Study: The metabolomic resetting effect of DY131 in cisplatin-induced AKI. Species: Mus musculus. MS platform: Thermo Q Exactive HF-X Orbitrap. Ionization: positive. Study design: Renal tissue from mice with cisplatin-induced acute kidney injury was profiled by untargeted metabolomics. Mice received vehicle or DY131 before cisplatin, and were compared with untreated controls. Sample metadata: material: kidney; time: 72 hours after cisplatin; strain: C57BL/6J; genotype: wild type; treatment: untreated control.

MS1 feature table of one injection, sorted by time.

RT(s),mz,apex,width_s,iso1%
310,195.0,6.8e4,16,-
310,259.1,5.4e4,5,-
310,240.2,5.1e4,4,-
310,149.1,3.3e4,8,-
311,101.1,1.4e5,17,-
311,238.1,8.7e4,5,-
312,202.1,3.7e5,11,-
312,159.0,1.2e5,7,-
312,205.0,9.4e4,9,-
312,74.1,2.5e4,5,-
313,244.1,1.7e5,4,-
313,320.1,1.7e5,5,-
313,279.0,1.5e5,5,-
313,153.1,1.4e5,7,-
313,304.1,1.4e5,4,-
313,263.1,1.2e5,6,-
313,219.0,1.1e5,6,-
313,286.1,8.6e4,3,-
313,274.1,7.9e4,7,-
313,211.1,6.0e4,4,-
313,359.1,5.1e4,6,-
313,95.1,5.0e4,25,-
313,241.2,5.0e4,5,-
313,407.1,5.0e4,5,-
313,109.1,3.5e4,9,-
314,209.0,1.7e5,3,-
315,237.0,1.0e5,7,-
317,330.0,2.7e5,12,-
317,938.6,1.8e5,4,-
317,688.6,1.5e5,4,-
317,230.0,1.3e5,5,-
318,1001.1,3.5e5,4,-
318,1018.1,2.2e5,4,-
318,813.6,1.5e5,4,-
318,200.1,1.4e5,8,-
318,287.0,1.2e5,5,-
318,154.0,3.4e5,4,-
318,171.1,2.8e5,13,-
318,175.1,1.9e5,4,-
318,361.1,9.8e4,10,-
318,520.1,6.5e4,6,-
320,428.2,3.6e5,4,-
320,271.2,3.5e5,5,-
320,173.1,9.3e4,12,-
320,303.1,7.7e4,7,-
321,112.1,3.3e5,9,-
321,387.0,2.0e5,5,-
321,214.1,1.3e5,13,-
321,395.5,1.0e5,5,-
321,388.0,9.8e4,7,-
321,237.0,8.6e4,5,-
321,125.1,8.0e4,15,-
321,387.5,6.8e4,4,-
321,316.0,6.7e4,5,-
321,416.0,5.9e4,5,-
321,286.1,4.9e4,5,-
321,285.1,3.9e4,6,-
321,292.0,3.7e4,6,-
321,238.2,3.5e4,6,-
322,122.1,2.6e5,17,-
322,270.0,2.3e5,9,-
322,242.1,1.9e5,7,-
322,259.2,9.8e4,5,-
322,398.0,9.6e4,9,-
322,129.1,8.6e4,12,-
322,268.1,8.4e4,5,-
322,310.1,8.0e4,18,-
322,284.1,6.7e4,6,-
322,274.1,5.4e4,5,-
322,307.1,5.4e4,5,-
322,318.1,3.3e4,4,-
323,219.0,3.2e5,5,-
323,318.2,1.6e5,5,-
323,209.1,8.1e4,5,-
323,289.1,2.6e4,5,-
324,72.1,2.9e5,6,-
324,344.0,2.2e5,5,-
324,383.1,1.7e5,5,-
324,159.1,1.7e5,7,17
324,243.1,1.3e5,5,-
324,279.0,1.1e5,8,-
324,161.1,9.1e4,4,-
324,228.1,8.5e4,9,-
324,469.0,7.9e4,4,-
324,344.2,7.3e4,10,-
324,151.1,6.5e4,12,-
324,115.1,5.4e4,11,-
324,152.1,5.4e4,13,-
324,172.1,3.3e4,4,-
324,198.1,2.7e4,5,-
325,213.1,2.4e5,13,-
325,320.1,1.4e5,8,-
325,195.1,1.3e5,19,-
325,391.1,9.3e4,6,-
325,407.1,7.8e4,6,-
325,146.1,6.9e4,12,-
326,91.1,2.3e5,5,-
326,95.1,2.3e5,5,-
326,359.1,1.8e5,5,-
327,261.1,1.2e5,6,-
